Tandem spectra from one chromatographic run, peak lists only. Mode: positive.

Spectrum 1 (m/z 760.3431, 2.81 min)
86.0953 79
129.1032 92
213.0863 132
249.1084 257
326.1703 179
377.2007 144
454.2282 223
757.4100 79
758.3929 158
760.3455 999

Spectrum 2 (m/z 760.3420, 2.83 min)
86.0957 131
129.1008 190
213.0835 204
249.1058 281
326.1731 226
377.2045 247
454.2250 218
757.4016 244
758.3745 230
760.3448 999

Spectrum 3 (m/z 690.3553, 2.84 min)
187.1082 380
199.1416 443
215.1378 440
231.0973 635
244.0926 999
346.1267 447
363.1486 504
415.2131 357
474.1886 440
573.2567 373

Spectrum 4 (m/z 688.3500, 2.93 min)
102.0558 321
147.0728 401
203.1049 310
218.1481 647
229.0827 439
230.1115 579
243.1371 406
245.0753 842
358.1268 503
688.3511 999

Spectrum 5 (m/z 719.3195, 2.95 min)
173.1304 811
201.1216 999
229.1183 422
229.1561 618
288.0801 636
316.1446 468
403.1049 356
488.2026 394
519.2164 349
719.3216 371

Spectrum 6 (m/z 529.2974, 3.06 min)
129.1018 286
169.0973 306
169.1322 263
187.1065 387
201.1219 257
215.1389 273
228.1323 230
229.1537 999
230.0754 226
242.1481 382

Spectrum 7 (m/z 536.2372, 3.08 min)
136.0735 401
141.0637 999
150.0556 123
159.0728 154
173.1270 165
184.1043 123
199.0686 162
201.1207 804
256.0902 866
274.1023 335

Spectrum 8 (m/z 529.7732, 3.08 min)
86.0950 395
131.1180 250
171.1132 309
185.1616 278
187.1055 277
197.1268 259
225.1214 367
229.1545 952
242.1491 999
329.1781 296

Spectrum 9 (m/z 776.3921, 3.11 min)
147.0726 70
234.1034 52
261.1570 53
291.1352 50
370.1727 78
373.1707 88
388.1825 999
389.1868 239
516.2459 67
776.3900 117

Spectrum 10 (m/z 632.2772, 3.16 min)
172.0595 999
187.1048 472
201.1246 339
215.1372 722
241.0829 567
242.1496 491
245.0735 478
258.1122 406
259.0917 960
301.1017 789

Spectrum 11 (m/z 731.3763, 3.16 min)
136.0785 159
215.1383 999
216.1414 154
230.1132 535
274.1019 807
387.1842 210
398.2050 503
502.2670 166
516.2314 456
731.3829 341

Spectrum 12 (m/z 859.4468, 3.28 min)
187.1050 196
260.1600 177
301.1150 211
487.2101 218
572.3038 195
600.2966 522
614.3120 217
713.3840 411
714.3898 192
859.4481 999

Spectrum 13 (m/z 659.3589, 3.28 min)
187.1071 640
199.1070 319
215.1408 271
227.1012 999
229.1178 274
229.1514 271
242.1483 400
340.1861 423
353.2211 301
459.2451 769

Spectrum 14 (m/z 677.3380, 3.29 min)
157.1335 450
171.1113 385
185.1269 482
197.1305 296
201.1235 383
213.0872 999
217.0814 279
231.0971 430
286.1420 378
362.1378 956

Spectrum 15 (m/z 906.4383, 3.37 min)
416.1771 181
527.2462 201
545.2550 192
656.2935 327
674.2985 437
675.3011 130
769.3742 170
787.3837 384
788.3866 166
906.4415 999

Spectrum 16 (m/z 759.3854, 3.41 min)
187.1075 197
203.1045 197
226.1542 208
229.1573 244
243.1296 220
254.1511 298
369.1735 521
571.3069 999
572.3070 277
759.3906 272

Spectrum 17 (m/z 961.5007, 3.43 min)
487.2142 195
501.2282 343
600.2968 566
601.3038 176
614.3239 206
696.3540 185
713.3814 542
714.3826 308
841.4354 236
961.5027 999

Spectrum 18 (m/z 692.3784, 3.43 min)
240.1323 201
241.0820 246
342.1271 773
343.1304 229
360.1405 418
413.1658 999
414.1686 187
431.1768 415
689.4013 152
690.3376 139

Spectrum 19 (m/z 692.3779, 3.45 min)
240.1300 265
241.0822 308
259.0923 235
342.1282 968
360.1364 334
413.1656 999
414.1694 250
431.1759 509
689.3884 212
692.3697 288

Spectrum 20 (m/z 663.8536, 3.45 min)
171.1125 181
201.1221 217
242.1494 999
272.1687 637
371.1958 246
373.2198 909
374.2152 178
486.2998 358
662.3334 248
663.8605 324

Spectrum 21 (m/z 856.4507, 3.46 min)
229.1525 541
415.2305 234
443.2214 311
517.2728 229
610.2988 375
611.2758 271
628.3025 882
629.3074 279
668.3708 202
856.4498 999

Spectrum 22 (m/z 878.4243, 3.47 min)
136.0780 98
278.1154 92
314.1391 134
413.2007 90
431.2136 778
432.2154 196
448.2181 327
545.2540 175
660.2976 102
878.4240 999

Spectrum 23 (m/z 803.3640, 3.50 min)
214.1176 95
374.2275 75
384.1497 81
558.2516 999
559.2522 279
560.2419 73
586.2834 73
799.4426 68
800.4119 160
801.4388 192

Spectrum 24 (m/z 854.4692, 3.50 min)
243.1129 170
538.2632 328
539.2596 167
555.2906 630
623.3467 187
628.3001 187
651.3491 396
668.3719 999
669.3707 381
854.4755 220

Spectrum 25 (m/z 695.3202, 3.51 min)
175.1072 352
203.1026 670
242.1141 489
260.1245 794
345.2119 999
373.2089 998
454.2672 247
472.2765 539
585.2646 238
695.3205 550

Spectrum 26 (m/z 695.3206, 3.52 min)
175.1083 235
203.1027 573
242.1128 430
257.1247 299
260.1239 999
345.2125 756
373.2068 879
374.2089 237
472.2770 505
695.3198 547

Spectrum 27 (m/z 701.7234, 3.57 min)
215.1377 189
241.0818 292
259.0899 212
342.1303 807
343.1373 336
360.1394 453
413.1666 999
414.1671 259
431.1714 352
699.4012 214

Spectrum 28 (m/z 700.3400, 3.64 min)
159.1133 485
187.1067 999
215.1403 558
316.1513 443
359.2016 414
431.1779 933
474.2274 466
485.2633 517
516.2660 541
544.2598 622

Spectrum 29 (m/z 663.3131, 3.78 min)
303.1299 216
361.1859 143
368.1565 132
386.1654 244
404.1778 181
517.2075 224
535.2136 175
628.3402 999
629.3422 346
663.3177 217

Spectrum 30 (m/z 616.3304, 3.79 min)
143.1160 568
147.0746 559
171.1120 999
187.1054 318
199.1790 533
201.1244 536
215.1420 436
243.1322 408
332.1453 841
419.1779 680

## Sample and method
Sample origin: Mus musculus
Instrument: maXis
Preparation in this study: Frozen tissue extracted with methanol-water (7:3), sulfadimethoxine internal standard; reverse phase C18 LC, ESI positive, maXis Impact HD QTOF.
Run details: treatment: gavage of Taurocholic acid; health: healthy; background: antibiotic treated (ampicillin, vancomycin, neomycin, metronidazole); extract: methanol-water (7:3); material: duodenum; method: C18 reverse phase, ESI positive, maXis Impact HD
Study: Antibiotic Mice All Tissue
Accession: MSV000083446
